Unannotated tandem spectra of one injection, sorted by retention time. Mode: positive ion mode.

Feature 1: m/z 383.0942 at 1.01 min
62.9304/3 70.0657/6 164.9206/5 164.9300/9 181.1872/4 185.0417/28 194.8782/4 221.0419/16 252.0723/19 264.8053/4 286.7577/4 287.1168/5 316.7882/4 383.0942/100

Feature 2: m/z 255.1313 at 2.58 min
83.0221/4 85.0653/3 89.0603/3 95.0496/3 97.0652/3 99.0445/4 101.0602/3 111.0806/46 121.1013/4 181.0860/2 181.1225/2 195.0989/100 196.1021/11 221.1536/5

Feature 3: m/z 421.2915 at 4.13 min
74.0970/9 90.9770/19 112.0183/7 174.9202/8 189.9174/8 203.8243/7 214.8006/7 227.0049/8 242.9034/8 250.1772/15 263.9460/8 329.0684/8 403.2800/13 421.2919/100

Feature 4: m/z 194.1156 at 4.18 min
58.0659/5 81.0705/9 82.9898/100 89.0603/5 93.0705/6 107.0859/5 113.9639/11 125.9643/5 130.0170/7 131.9511/6 135.0439/15 149.9616/8 172.9778/8 194.1170/35

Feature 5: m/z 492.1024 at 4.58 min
58.0659/6 72.0814/100 73.0847/4 159.0440/4 201.0907/11 246.9247/47 247.9285/3 421.0288/39 422.0323/8 492.1021/5

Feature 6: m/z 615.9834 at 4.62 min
58.0659/10 72.0814/100 73.0850/5 91.8889/4 186.1163/3 246.0020/4 249.0551/10 265.3062/3 278.0569/4 295.9106/3 390.0079/4 428.1623/3 538.9757/3 607.1441/4

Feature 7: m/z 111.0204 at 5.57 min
56.9655/4 60.0451/3 70.0658/2 72.9376/4 77.9993/13 78.9994/3 87.0045/100 88.0047/64 89.0024/25 90.9481/3 96.0097/6 97.0099/30 98.0076/13 106.0151/2

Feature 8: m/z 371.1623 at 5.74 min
54.9017/4 73.0475/8 74.0970/9 81.0705/5 90.9771/38 91.0577/13 124.0136/4 158.9639/6 185.1390/5 371.1622/100

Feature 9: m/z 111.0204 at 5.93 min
56.9655/2 70.0657/3 72.9377/6 77.9993/11 79.0184/2 87.0045/100 88.0047/83 89.0024/43 90.9480/3 91.8889/2 96.0096/13 97.0098/36 98.0075/17 98.9617/3

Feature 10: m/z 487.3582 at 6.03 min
55.9607/4 56.9040/5 58.9435/4 71.0864/5 80.9483/6 90.9771/19 91.8880/10 157.1456/5 203.8534/5 487.3598/100

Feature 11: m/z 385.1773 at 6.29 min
51.0490/5 59.8915/6 82.0757/7 90.9772/23 171.9056/8 209.8254/6 244.0341/6 256.3059/8 285.2592/6 316.1514/7 317.2055/25 363.9775/7 385.1777/100

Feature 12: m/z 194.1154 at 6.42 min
58.0659/14 83.9303/10 89.0601/14 102.1227/6 111.0970/6 113.9638/37 119.9509/10 131.9511/13 131.9741/11 135.0439/47 149.0594/9 149.9612/25 172.9775/21 194.1171/100

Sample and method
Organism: Homo sapiens
MS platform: Q Exactive
Study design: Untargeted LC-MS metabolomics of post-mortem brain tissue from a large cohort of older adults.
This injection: material: brain tissue
Title: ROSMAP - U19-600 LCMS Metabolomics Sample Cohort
